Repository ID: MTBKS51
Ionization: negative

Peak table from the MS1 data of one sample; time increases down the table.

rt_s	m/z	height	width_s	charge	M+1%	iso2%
104	511.987	4.4e1	6	-	-	-
104	496.015	1.8e1	5	-	-	-
104	209.896	1.0e1	4	-	-	-
104	116.929	2.1e1	17	-	-	-
104	776.987	1.2e1	4	-	-	-
104	115.001	1.2e1	5	-	-	-
104	359.897	9.5e0	3	-	-	-
104	346.909	8.5e0	6	-	-	-
104	1182.977	7.1e0	3	-	-	-
105	410.944	3.5e1	16	-	-	-
105	452.963	1.9e1	3	-	-	-
105	196.964	1.6e1	6	-	-	-
105	531.950	1.1e1	4	-	-	-
105	610.904	1.4e1	3	-	-	-
106	546.847	1.2e1	4	-	-	-
106	126.945	7.9e0	4	-	-	-
106	152.897	2.5e1	5	-	-	-
107	666.198	5.1e0	4	-	-	-
109	613.139	2.1e1	3	-	-	-
109	152.904	2.0e1	4	-	-	-
109	102.054	8.8e0	5	-	-	-
109	1045.330	2.2e1	6	-	-	-
109	172.060	1.0e1	3	-	-	-
109	115.921	5.1e0	5	-	-	-
110	120.999	1.7e1	6	-	-	-
110	412.959	7.1e0	3	-	-	-
111	267.063	7.1e0	3	-	-	-
112	619.057	8.1e0	3	-	-	-
112	130.048	3.0e0	4	-	-	-
112	702.014	1.4e1	3	-	-	-
112	671.089	9.1e0	4	-	-	-
112	685.169	5.1e0	4	-	-	-
113	710.137	1.2e1	4	-	-	-
113	115.916	4.1e0	4	-	-	-
113	970.187	3.0e1	3	-	-	-
113	762.028	2.6e1	3	-	-	-
113	180.067	2.6e1	4	-	-	-
113	565.060	2.3e1	6	-	-	-
113	111.010	6.1e0	5	-	-	-
114	172.956	3.8e1	3	-	-	-
114	635.107	3.5e1	4	-	-	-
114	791.239	2.5e1	4	-	-	-
114	863.184	1.2e1	3	-	-	-
114	304.054	8.1e0	2	-	-	-
114	163.043	6.1e0	2	-	-	-
114	719.226	3.6e1	2	-	-	-
114	810.263	2.0e1	3	-	-	-
114	117.021	2.0e1	5	-	-	-
115	907.218	2.8e1	4	-	-	-
115	100.039	1.8e1	3	-	-	-
115	972.228	4.1e0	3	-	-	-
116	520.076	2.7e1	5	-	-	-
116	1241.385	2.2e1	5	-	-	-
116	102.947	2.0e1	9	-	-	-
117	103.921	1.1e1	5	-	-	-
117	115.921	7.1e0	4	-	-	-
118	646.201	3.7e1	5	-	-	-
118	516.154	2.8e1	4	-	-	-
118	130.089	2.8e1	4	-	-	-
118	620.008	7.1e0	4	-	-	-
119	183.015	1.5e1	10	-	-	-
119	137.011	3.9e1	9	-	-	-
120	360.026	3.0e1	3	-	-	-
120	113.026	1.0e1	5	-	-	-
120	272.100	5.1e0	5	-	-	-
121	520.084	3.2e1	5	1	29	-
121	173.868	8.1e0	5	-	-	-
121	1039.271	4.9e0	5	-	-	-
121	383.115	3.0e0	4	-	-	-
122	162.894	6.1e0	5	-	-	-
122	545.176	5.1e0	5	-	-	-
122	942.302	2.3e1	3	-	-	-
122	162.058	1.9e1	3	-	-	-
122	161.048	1.7e1	7	-	-	-
122	401.991	1.4e1	3	-	-	-
122	125.029	5.1e0	8	-	-	-
123	130.087	3.5e1	3	-	-	-
123	133.050	2.3e1	4	-	-	-
123	359.030	3.4e1	3	-	-	-
123	114.054	1.5e1	4	-	-	-
123	422.018	1.2e1	6	-	-	-
123	103.923	1.0e1	3	-	-	-
123	1241.339	8.1e0	3	-	-	-
124	116.927	2.2e1	7	-	-	-
124	143.037	7.1e0	5	-	-	-
124	102.949	1.7e1	3	-	-	-
124	1467.949	6.1e0	5	-	-	-
125	1466.477	8.1e0	4	-	-	-
125	699.095	7.1e0	2	-	-	-
126	582.171	1.8e1	5	-	-	-
126	1385.415	1.9e1	5	-	-	-
126	1232.368	1.6e1	3	-	-	-
126	926.795	4.1e0	4	-	-	-
126	118.989	4.1e0	5	-	-	-
127	1232.874	1.1e1	5	-	-	-
127	1160.344	1.1e1	4	-	-	-
127	1073.328	8.1e0	3	-	-	-
128	359.035	1.4e1	7	-	-	-
129	777.243	1.5e1	4	-	-	-
129	162.983	7.1e0	5	-	-	-
